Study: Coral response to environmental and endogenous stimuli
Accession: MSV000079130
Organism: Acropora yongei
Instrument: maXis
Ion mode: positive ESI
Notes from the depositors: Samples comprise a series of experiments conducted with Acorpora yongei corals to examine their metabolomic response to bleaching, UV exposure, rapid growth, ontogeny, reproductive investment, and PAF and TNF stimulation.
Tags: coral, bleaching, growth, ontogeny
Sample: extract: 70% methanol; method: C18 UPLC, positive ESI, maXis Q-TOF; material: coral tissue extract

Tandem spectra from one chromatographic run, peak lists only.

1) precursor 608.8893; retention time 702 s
strong (>30%): 200.9512 226.9543
medium (5-30%): 336.9324 201.9492 248.0467 290.9739 270.9891 357.0703 378.9154 342.8713 167.0526 299.0599 368.9151 263.1648

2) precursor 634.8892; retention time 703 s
strong (>30%): 226.9520
medium (5-30%): 158.9664 362.9260 448.9172 129.9924 565.3522 575.3760 90.9754 227.9538 301.2084 279.1893 498.9047 159.9634 385.2686

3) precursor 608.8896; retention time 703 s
strong (>30%): 200.9538 226.9559 336.9311 270.9825 355.0739
medium (5-30%): 300.0744 607.2944 281.0580 437.3589 265.9652 158.9685 329.2462 205.0792 294.9516

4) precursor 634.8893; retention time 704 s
strong (>30%): 226.9538
medium (5-30%): 158.9660 227.9600 294.9467 362.9331 244.9585
weak (<5%): 425.1944 156.0792 208.9461 295.9420 176.9821 294.1644 268.9679

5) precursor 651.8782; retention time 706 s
strong (>30%): 226.9515 158.9671
medium (5-30%): 609.7474 335.1359 430.8312 440.8816 205.1186 200.9444 181.0197 278.1952 573.0995 379.9048 227.9575 369.3927

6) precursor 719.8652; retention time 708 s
strong (>30%): 226.9491 243.9341 310.9167
medium (5-30%): 270.9731 379.9106 378.9106 242.9216 244.9794 305.1681 490.8839 158.9628 336.9141 676.8555 717.6833

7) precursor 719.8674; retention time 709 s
strong (>30%): 226.9494 158.9655 336.9129 243.9383
medium (5-30%): 411.1740 228.9814 379.9229 200.9411 477.3499 311.9292 295.9490 431.0616 447.9180 294.9371

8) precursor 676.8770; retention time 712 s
strong (>30%): 336.9267 404.9173 226.9531 540.8874 200.9544 265.9617 472.9090 362.9298
medium (5-30%): 310.0154 306.2459 471.1397 404.9669 650.8625 544.6887

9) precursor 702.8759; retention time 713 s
strong (>30%): 226.9528
medium (5-30%): 158.9661 362.9321 294.9425 227.9585 430.9231 566.8879
weak (<5%): 276.9375 216.9215 268.9677 415.4102 404.9030

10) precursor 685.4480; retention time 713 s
strong (>30%): 158.9650 151.1386 195.0959 352.9070 487.3289 612.0446 216.9240 385.2720 328.8942 226.9533 432.0956 276.8845 74.9084 335.1532

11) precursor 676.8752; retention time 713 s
strong (>30%): 336.9270 200.9518 226.9523 404.9160
medium (5-30%): 540.8920 472.9006 430.9049 405.9176 227.9550 362.9332 158.9701 617.5566 337.9315 406.9318

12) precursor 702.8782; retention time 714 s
strong (>30%): 226.9534
medium (5-30%): 362.9248 158.9652 227.9550 294.9432 367.0346 422.8855 201.9341 225.1147 270.0058 311.9237 430.9193 336.9289 295.0925

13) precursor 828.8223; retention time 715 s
strong (>30%): 164.1441 430.9102 165.1501 265.9617
medium (5-30%): 420.8852 498.8947 353.9161 158.9686 336.9258 354.9127 351.2181 421.9017 243.9400 486.9189

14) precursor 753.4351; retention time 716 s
strong (>30%): 685.4309 686.4406 158.9632
medium (5-30%): 226.9512 711.3701 687.4350 709.3672 710.3698 430.9104 218.9315 307.1436 479.9385 326.8996 664.8298

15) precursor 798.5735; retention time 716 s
strong (>30%): 136.1119
medium (5-30%): 226.9512 121.0868 685.4213 137.1159 158.9636 562.8611 379.9213 478.8535 498.9072 441.0667 431.9525 216.9219 218.9197

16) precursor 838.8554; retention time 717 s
strong (>30%): 226.9517 173.0778 362.9271 430.9138 294.9481
medium (5-30%): 431.9166 432.9064 498.9039 174.0820 540.8928 111.0802 271.8356 685.4492 175.0874

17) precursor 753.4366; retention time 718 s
strong (>30%): 685.4351
medium (5-30%): 686.4254 710.3780 709.3789 226.9500 379.9321 598.8381 492.2536 711.3777 395.8882 749.5316 403.2676 362.9398 394.8633

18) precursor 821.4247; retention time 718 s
strong (>30%): 685.4310 686.4408 226.9518 687.4363
medium (5-30%): 200.9541 430.9223 685.4946 270.9808 464.8892 673.8851 161.1088 164.1457 280.0073 404.9233

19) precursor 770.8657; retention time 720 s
strong (>30%): 226.9527 362.9294 294.9391
medium (5-30%): 430.9160 184.0782 228.9567 158.9649 446.8932 572.8654 227.9564 259.9157 498.9160 243.9405 488.8320

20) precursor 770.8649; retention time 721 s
strong (>30%): 226.9527
medium (5-30%): 184.0737 362.9287 294.9398 430.9199 158.9651 498.8965 566.8808 342.9647 200.9467 190.1429 431.9181 381.2809 303.8952

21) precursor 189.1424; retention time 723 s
strong (>30%): 134.0962 149.1201
medium (5-30%): 121.0891 117.0721 91.0532 160.0866 135.0993 159.0936 174.1149 145.0925 172.1089 160.1168 150.1289 118.0734

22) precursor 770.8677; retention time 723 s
strong (>30%): 226.9521 362.9286
medium (5-30%): 430.9136 184.0740 294.9413 150.1289 200.9564 90.9753 276.9358 431.9184 647.5474 432.9224 227.9579 685.4405

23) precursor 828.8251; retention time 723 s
strong (>30%): 226.9473 430.9164
medium (5-30%): 488.8510 422.8888 336.9224 362.9314 498.9043 294.9526 352.9012 226.9691 676.8704 284.9010 200.9577 227.9536

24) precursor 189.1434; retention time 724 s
strong (>30%): 134.0965 149.1167 189.1406
medium (5-30%): 173.1136 148.1124 135.0972 119.0764 151.1202 157.0763 160.1114 132.0787 173.1096 150.1212 118.9657

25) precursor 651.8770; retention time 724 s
strong (>30%): 226.9525 107.9649 158.9619
medium (5-30%): 336.9317 242.9263 265.9742 243.9363 307.1949 335.2486 649.4042 310.9463 122.0945 337.9249 404.9034

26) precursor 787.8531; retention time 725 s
strong (>30%): 226.9510 158.9635 430.9109 294.9420
medium (5-30%): 447.8992 379.9124 513.3958 448.9496 515.8815 606.8020 366.8990 472.9059 310.9350 352.8897

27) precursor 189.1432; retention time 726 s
strong (>30%): 134.0959 149.1203 150.1228
medium (5-30%): 148.1123 172.0720 161.1128 159.0933 174.1101 130.0692 173.1075 144.0800 135.1003 128.9571 106.9041

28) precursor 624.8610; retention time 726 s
strong (>30%): 226.9529 216.9229 200.9528 336.9344 218.9252
medium (5-30%): 362.9340 294.9349 352.8973 268.9458 285.9292 374.8942 227.1186 107.9664 311.3494

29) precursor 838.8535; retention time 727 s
strong (>30%): 226.9538 430.9182 362.9265
medium (5-30%): 498.9081 158.9639 821.7262 227.9497 434.4971 701.8274 295.0125 682.8194 632.5760 90.9756 294.9365

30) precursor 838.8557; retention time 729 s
strong (>30%): 226.9541 430.9145 362.9295
medium (5-30%): 294.9423 431.9206 498.9065 158.9592 566.8911 335.2070 838.8668 499.9023 552.4250 569.8825 244.9794

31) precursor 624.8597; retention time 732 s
strong (>30%): 226.9520 216.9242 200.9554 158.9625
medium (5-30%): 352.8941 159.9760 353.9034 286.9002 263.1299 418.1343 135.1411 340.3553 298.9195 310.2768

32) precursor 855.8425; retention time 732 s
strong (>30%): 226.9537 430.9088
medium (5-30%): 362.9268 446.9002 243.9423 498.9015 454.4242 447.8965 294.9402 401.1812 136.1075 582.8615 404.9100 587.2471

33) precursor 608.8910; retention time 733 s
strong (>30%): 200.9518
medium (5-30%): 226.9547 158.9612 336.8750 270.9822 607.3814 336.9315 362.9406 337.9242 350.1457 160.9633 203.0567 382.8769 234.9279

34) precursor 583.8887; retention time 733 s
strong (>30%): 226.9511
medium (5-30%): 243.9489 158.9632 383.0171 340.1742 175.9490 90.9787 310.8431 581.2546 107.9680 355.0898 183.0626 581.3698 472.9031

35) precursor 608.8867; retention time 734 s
strong (>30%): 200.9521 226.9520 336.9264
medium (5-30%): 228.9630 362.9378 576.8625 268.9677 242.9287 531.2778 397.0475 123.0415 268.9379 239.9292 542.4089

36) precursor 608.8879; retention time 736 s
strong (>30%): 200.9538 336.9269 404.9172 268.9461 158.9659
medium (5-30%): 226.9541 582.8622 191.0329 337.9255 472.9025 488.8656 408.2680 437.8881 249.1111

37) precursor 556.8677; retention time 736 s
strong (>30%): 226.9506 216.9233 158.9662
medium (5-30%): 200.9526 218.9256 352.9018 135.0047 294.9539 197.0876 243.9459 294.9305 299.2053 456.8672 355.0697

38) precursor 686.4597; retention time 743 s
strong (>30%): 226.9790 158.9799 381.2061 337.8869 684.5120 446.9789 683.7312 327.9444 362.9620 200.9786 608.9621 218.9470 430.9666 553.6317

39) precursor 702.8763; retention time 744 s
strong (>30%): 226.9528 362.9273
medium (5-30%): 158.9643 294.9387 430.9168 159.9700 447.9020 227.9498 228.9547 437.1970 461.2591
weak (<5%): 226.9096 243.9404 498.8910

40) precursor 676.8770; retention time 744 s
strong (>30%): 404.9099 336.9252 472.9014 294.9485 200.9512
medium (5-30%): 540.8833 268.9573 339.0065 598.8011 254.9814 362.9395 407.2754 674.5281 276.1222

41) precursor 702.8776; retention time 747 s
strong (>30%): 226.9523
medium (5-30%): 294.9389 158.9648 362.9256 227.9595 566.8916 446.9001
weak (<5%): 430.9057 488.8655 106.9518 228.9634 333.2671 161.0326 574.8754

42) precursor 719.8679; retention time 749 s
strong (>30%): 226.9551
medium (5-30%): 200.9568 469.9228 242.9212 379.9297 447.9081 323.1476 265.9661 310.9159 336.9347 420.8912 380.9472 362.9282 242.9468

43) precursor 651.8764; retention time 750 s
strong (>30%): 226.9511
medium (5-30%): 243.9394 200.9486 649.4108 158.9641 378.9091 284.9014 293.1397 174.9550 176.0663 426.9626 382.0231 336.9240 649.9258

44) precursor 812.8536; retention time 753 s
strong (>30%): 150.1275 226.9546 404.9212 200.9550 268.9388 472.9005 336.9298 270.9806
medium (5-30%): 158.9661 566.8882 447.9065 135.1073 430.9153 123.0433

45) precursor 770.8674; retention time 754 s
strong (>30%): 226.9536 362.9256 430.9106
medium (5-30%): 184.0737 158.9655 294.9387 566.8951 227.9579 573.8700 90.9756 185.0811 430.9658 179.1006 291.9013

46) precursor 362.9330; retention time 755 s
strong (>30%): 158.9643 230.0693 90.9753 226.9507
medium (5-30%): 240.0559 232.0705 120.0648 149.1211 345.2046 216.0082 231.0681 227.9566 242.0592 331.2604

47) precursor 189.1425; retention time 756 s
strong (>30%): 149.1197 134.0966
medium (5-30%): 150.1242 135.0972 174.1317 158.0935 118.0651 170.0577 186.1161 121.0853 160.1143 136.1051 161.0626 159.0910

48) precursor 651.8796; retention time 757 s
strong (>30%): 226.9502 243.9374
medium (5-30%): 311.9291 158.9653 203.0715 244.9812 295.1593 308.9206 228.0283 294.9383 276.1112 336.9200 358.1388 447.8918

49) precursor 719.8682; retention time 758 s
strong (>30%): 226.9508
medium (5-30%): 242.9239 310.9307 129.9886 379.9120 362.9211 336.9235 294.9407 598.8524 378.9040 243.9286 312.9669 717.6176 154.0506

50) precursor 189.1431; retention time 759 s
strong (>30%): 134.0968 149.1208
medium (5-30%): 160.1175 189.1435 150.1215 131.0791 135.0993 172.1075 145.0746 159.1085 174.1238 106.9022 173.1023 161.1332

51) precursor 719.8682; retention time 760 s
strong (>30%): 226.9508 243.9383 158.9656 378.9181
medium (5-30%): 294.9396 310.9265 355.1147 408.9398 380.9621 134.9974 216.9185 447.9043 200.9543 205.0681

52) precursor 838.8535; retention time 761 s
strong (>30%): 226.9516 430.9178 362.9284 158.9650
medium (5-30%): 294.9415 498.8973 566.8822 295.9407 431.9108 270.9810 312.9648 218.9112 567.8895 365.8990

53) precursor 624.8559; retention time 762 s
strong (>30%): 226.9529 216.9284 218.9156 200.9555
medium (5-30%): 158.9632 336.9262 352.9073 235.1494 132.9844 264.1190 285.9036 311.9165 362.9357 342.8652

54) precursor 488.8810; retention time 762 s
strong (>30%): 158.9618 226.9504
medium (5-30%): 162.9400 232.9208 216.9250 299.9167 177.0872 90.9775 487.3369 218.9184 376.2497 431.2381 486.0758 218.1169

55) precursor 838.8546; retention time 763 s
strong (>30%): 430.9113 362.9290 226.9520 498.9010 294.9430
medium (5-30%): 702.8745 566.8902 432.8931 431.9370 787.1437 512.9841 549.2440 336.9362 200.9652

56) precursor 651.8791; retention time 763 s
strong (>30%): 226.9539 158.9636
medium (5-30%): 311.1580 336.9253 339.1976 273.1049 310.0286 447.9026 310.9206 312.2999 312.8946 177.0847 227.9597 174.9592

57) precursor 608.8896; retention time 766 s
strong (>30%): 200.9538
medium (5-30%): 336.9294 270.9797 606.3894 135.0011 294.9423 163.1486 265.9727 378.9146 158.9634 197.9719 268.9341 398.0474 226.9447

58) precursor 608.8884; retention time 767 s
strong (>30%): 200.9533
medium (5-30%): 158.9648 226.9509 336.9306 135.0026 129.9870 363.9451 549.4119 162.9401 268.0635 337.0019 201.1825 311.9307 452.8398

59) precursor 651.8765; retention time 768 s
strong (>30%): 226.9524
medium (5-30%): 353.0555 107.9670 308.9222 175.9556 404.9177 464.9085 243.9437 216.9312 379.9251 425.1845 462.9025 323.0580 397.2415

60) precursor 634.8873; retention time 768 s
strong (>30%): 226.9527
medium (5-30%): 158.9636 362.9265 294.9427 228.9558 369.9032
weak (<5%): 280.9083 494.8154 226.9846 297.0441 429.2153 567.2949 352.8907 452.8860

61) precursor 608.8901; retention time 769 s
strong (>30%): 200.9524
medium (5-30%): 134.9993 268.9404 362.2762 336.9262 158.9595 294.9384 230.9204 265.9555 471.1640 226.9555 243.9398 364.9441 408.2521

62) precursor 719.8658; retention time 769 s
strong (>30%): 226.9514 447.9133 158.9667
medium (5-30%): 311.9316 472.8966 396.9041 393.2214 242.9555 338.9224 446.8980 650.9567 430.9057 175.9581 699.6140

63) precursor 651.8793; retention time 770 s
strong (>30%): 226.9508 242.9254 243.9422
medium (5-30%): 107.9674 283.2642 362.9236 463.2181 270.9771 158.9661 488.8914 310.9956 200.9444 135.0022 288.8855

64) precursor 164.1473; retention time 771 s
strong (>30%): 135.1032 134.0963
medium (5-30%): 149.1196 164.1439 120.0794 136.1057 148.1129 121.0888 150.1237 106.0600
weak (<5%): 107.0718 146.0957

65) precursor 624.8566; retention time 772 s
strong (>30%): 226.9542 216.9240
medium (5-30%): 243.9356 353.9195 200.9565 218.9514 352.8949 227.9561 388.8826 457.3546 363.9469 158.9635 417.9050 459.0330

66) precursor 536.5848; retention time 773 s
strong (>30%): 200.9517 129.9950 226.9487 279.1182 230.9189 349.1301 351.1634 242.9353 269.1347 281.1167 366.9061 340.3213 90.9826 304.1638

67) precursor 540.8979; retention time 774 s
strong (>30%): 200.9517
medium (5-30%): 135.0038 537.5784 538.5767 226.9528 158.9628 497.2978 251.1203 358.1184 231.0999 504.2229 531.3419 492.3441 504.8130

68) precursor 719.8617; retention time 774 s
strong (>30%): 226.9517 158.9631
medium (5-30%): 242.9239 311.9263 336.9134 686.9743 397.2259 243.9435 447.7552 341.0222 401.9360 362.9252 378.9263 383.3088

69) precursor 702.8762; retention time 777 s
strong (>30%): 226.9505
medium (5-30%): 362.9242 430.9084 158.9642 294.9362 363.9219 227.9533
weak (<5%): 498.8924

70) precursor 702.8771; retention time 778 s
strong (>30%): 226.9513
medium (5-30%): 294.9399 158.9630 362.9259 430.9160 295.9405 227.9597 498.9025 200.9501
weak (<5%): 431.2032

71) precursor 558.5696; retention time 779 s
strong (>30%): 226.9500 216.9254 200.9511 158.9651
medium (5-30%): 218.9162 352.9080 249.1762 308.9068 513.2792 200.9953 331.8868 230.9316 285.0954 366.9108

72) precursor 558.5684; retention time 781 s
strong (>30%): 226.9517 216.9236 177.0629 413.0987 524.3311
medium (5-30%): 218.9297 300.0831 410.8770 227.9625 255.1430 158.9700 162.9472 298.9156 201.9503

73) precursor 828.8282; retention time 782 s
strong (>30%): 226.9510 352.8939 294.9349 488.8632 420.8781 216.9203 158.9609 489.8649
medium (5-30%): 200.9559 363.9223 498.8885 354.8884 257.1255 362.9307

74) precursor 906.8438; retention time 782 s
strong (>30%): 430.9108 362.9240 226.9494 498.8974 566.8840
medium (5-30%): 634.8665 364.9208 294.9388 158.9641 433.9002 431.9230 432.9166 692.8371 702.8658

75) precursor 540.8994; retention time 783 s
strong (>30%): 200.9511
medium (5-30%): 158.9614 336.9180 537.5704 243.9339 247.0833 538.5884 134.9962 381.0588 133.9876 199.1555 538.2435 337.9117 479.2799

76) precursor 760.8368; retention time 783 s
strong (>30%): 226.9513 216.9209 336.9229 362.9232 352.8886
medium (5-30%): 158.9614 420.8825 284.9091 422.8805 430.9111 200.9521 227.9640 237.1129 608.8685

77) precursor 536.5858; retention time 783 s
strong (>30%): 468.7856 129.9830 197.9767 409.2049 216.9227 534.2985 353.1932 226.9533 363.7828 285.3049 226.9910 337.8092 158.9565 251.0564

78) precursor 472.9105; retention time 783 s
strong (>30%): 200.9520 158.9668 95.0860 129.9888 278.9870
medium (5-30%): 242.9371 338.0909 470.3251 471.3011 132.9828 294.9213 363.2537 135.0032 389.1978

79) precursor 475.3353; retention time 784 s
strong (>30%): 135.0042 200.9514 438.7824 150.1287 198.1305
medium (5-30%): 202.9950 417.2668 132.9862 158.9646 468.6600 326.1796 375.2798 279.1920 228.9098

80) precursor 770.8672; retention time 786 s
strong (>30%): 226.9510 362.9250 430.9129 294.9373
medium (5-30%): 184.0765 158.9639 363.9275 498.9019 227.9549 228.9580 566.8848 567.8950 159.9706 364.9291

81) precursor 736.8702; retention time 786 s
strong (>30%): 430.9131 226.9512 158.9621 702.8708 362.9232
medium (5-30%): 638.8503 702.8357 394.8817 498.9033 294.9371 227.9503 397.1366 410.8484 326.9061

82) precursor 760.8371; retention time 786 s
strong (>30%): 226.9508 352.8993 420.8898 294.9386 362.9237
medium (5-30%): 158.9619 216.9201 354.8938 430.9127 227.9549 200.9482 284.9085 228.0525 352.9504

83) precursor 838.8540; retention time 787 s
strong (>30%): 430.9136 226.9513 362.9281
medium (5-30%): 294.9417 498.9007 634.8697 158.9640 566.8856 431.9242 702.8536 770.8531 499.8982 362.9702 227.9556

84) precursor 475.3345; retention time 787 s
strong (>30%): 200.9532
medium (5-30%): 158.9602 107.9748 215.0030 226.2199 472.7621 123.0377 159.9631 174.9529 202.9520 254.8218 211.1365 456.2365 254.0663

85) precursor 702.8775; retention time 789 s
strong (>30%): 226.9514 362.9257
medium (5-30%): 158.9657 294.9397 430.9115 227.9563

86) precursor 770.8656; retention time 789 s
strong (>30%): 226.9523 362.9258 430.9143
medium (5-30%): 294.9391 158.9634 184.0736 498.8965 566.8846 634.8780 363.9322 244.9641
weak (<5%): 186.0834 298.8604 502.8547

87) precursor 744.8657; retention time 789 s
strong (>30%): 226.9514 472.9025 336.9271 404.9205 540.8950 608.8932
medium (5-30%): 200.9551 430.9115 702.8779 174.9454 336.1390 446.8906 378.8780 587.2701

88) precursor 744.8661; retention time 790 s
strong (>30%): 336.9286 200.9541 158.9636 404.9119
medium (5-30%): 226.9495 472.9017 268.9408 430.9120 406.8329 382.2793 280.9009 405.9102 446.8977 244.9193

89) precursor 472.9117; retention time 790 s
strong (>30%): 200.9520 174.9528
medium (5-30%): 158.9689 405.1688 106.9496 90.9753 454.2794 134.9998 233.0751 312.8583 310.9305 350.8590 444.5380 292.8905

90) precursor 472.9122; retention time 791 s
strong (>30%): 200.9521 158.9625 223.0981 184.1295 272.9640 226.9529 360.8846 362.9290 413.1696 427.1039 471.2646 352.8580 452.8576 262.9308

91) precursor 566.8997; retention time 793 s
strong (>30%): 226.9522
medium (5-30%): 278.9021 467.3656 470.8139 502.8693 314.9251 430.8411 170.9675 492.7896 350.9193 434.8719 474.7300 158.9656 464.8049
